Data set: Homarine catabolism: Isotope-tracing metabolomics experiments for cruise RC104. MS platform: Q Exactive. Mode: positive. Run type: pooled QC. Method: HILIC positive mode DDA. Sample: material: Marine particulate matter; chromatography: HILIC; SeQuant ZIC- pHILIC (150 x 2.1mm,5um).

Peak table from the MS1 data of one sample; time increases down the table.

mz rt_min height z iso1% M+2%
154.0863 8.43 8.9e3 - - -
106.9719 8.43 7.2e3 - - -
512.2242 8.46 2.2e4 - - -
196.1082 8.46 1.2e4 - - -
174.1238 8.46 1.1e4 - - -
139.9879 8.46 9.6e3 - - -
151.0965 8.46 9.2e3 - - -
93.0578 8.46 8.7e3 - - -
186.1126 8.46 8.4e3 - - -
186.0891 8.46 7.4e3 - - -
86.0845 8.46 7.3e3 - - -
324.2169 8.46 7.3e3 - - -
172.1333 8.46 7.2e3 - - -
237.1962 8.46 6.7e3 - - -
137.6369 8.48 1.2e4 - - -
208.1003 8.48 1.1e4 - - -
138.4750 8.48 9.5e3 - - -
87.0559 8.48 6.8e3 - - -
89.1079 8.50 5.6e4 - - -
160.1081 8.50 3.8e4 - - -
95.0860 8.50 1.1e4 - - -
154.9479 8.50 7.9e3 - - -
176.1282 8.52 4.4e4 - - -
205.0972 8.52 3.7e4 - - -
188.0707 8.52 2.7e4 - - -
317.1343 8.52 2.5e4 - - -
159.0917 8.52 2.5e4 - - -
158.9861 8.52 2.1e4 - - -
185.0772 8.52 1.4e4 - - -
239.9642 8.52 1.1e4 - - -
110.0604 8.52 9.3e3 - - -
115.5574 8.52 7.0e3 - - -
356.1914 8.55 1.5e4 - - -
145.9855 8.55 1.2e4 - - -
197.1285 8.55 1.0e4 - - -
204.1054 8.55 8.7e3 - - -
226.1802 8.55 8.3e3 - - -
317.0781 8.55 6.7e3 - - -
290.0347 8.55 6.5e3 - - -
94.5471 8.57 1.9e4 - - -
156.1496 8.57 1.2e4 - - -
221.0841 8.59 1.8e4 - - -
328.9778 8.59 9.6e3 - - -
166.9802 8.59 8.9e3 - - -
245.9686 8.59 8.3e3 - - -
266.9554 8.59 8.0e3 - - -
195.0880 8.62 1.3e4 - - -
113.0479 8.62 1.2e4 - - -
175.1159 8.62 1.1e4 - - -
267.1551 8.62 1.0e4 - - -
186.9441 8.64 5.7e4 1 15 -
123.0555 8.64 1.2e4 - - -
267.9764 8.64 1.1e4 - - -
232.9632 8.64 1.1e4 - - -
116.1266 8.64 9.4e3 - - -
201.1347 8.64 9.4e3 - - -
113.0713 8.64 9.2e3 - - -
117.1138 8.64 8.5e3 - - -
65.0268 8.64 7.5e3 - - -
163.0754 8.64 7.3e3 - - -
245.0898 8.64 7.3e3 - - -
248.9407 8.64 7.3e3 - - -
168.1577 8.64 7.3e3 - - -
144.0786 8.66 6.1e4 - - -
220.1333 8.66 2.6e4 - - -
84.0580 8.66 2.4e4 - - -
147.0917 8.66 2.0e4 - - -
222.0972 8.66 1.3e4 - - -
240.9983 8.66 1.0e4 - - -
169.0972 8.66 9.7e3 - - -
191.9366 8.66 6.6e3 - - -
137.9839 8.69 4.7e4 - - -
266.0748 8.69 2.8e4 - - -
162.9291 8.69 2.5e4 - - -
207.0592 8.69 1.8e4 - - -
185.0922 8.69 1.7e4 - - -
226.1037 8.69 8.8e3 - - -
223.0210 8.69 7.7e3 - - -
188.0919 8.69 6.6e3 - - -
163.0329 8.71 3.7e4 - - -
100.0398 8.71 3.0e4 - - -
158.1652 8.71 2.7e4 - - -
204.0868 8.71 2.6e4 - - -
124.0040 8.71 2.0e4 - - -
176.1112 8.71 1.8e4 - - -
274.0570 8.71 1.5e4 - - -
201.1963 8.71 1.3e4 - - -
237.0009 8.71 1.2e4 - - -
186.0762 8.71 1.2e4 - - -
212.9860 8.71 8.9e3 - - -
192.1748 8.71 8.7e3 - - -
142.6406 8.71 8.5e3 - - -
179.0737 8.71 8.3e3 - - -
304.9368 8.71 8.2e3 - - -
159.0653 8.71 8.2e3 - - -
125.0198 8.71 7.1e3 - - -
182.9691 8.71 6.5e3 - - -
158.0812 8.73 6.1e4 - - -
206.1388 8.73 1.5e4 - - -
164.1363 8.73 1.3e4 - - -
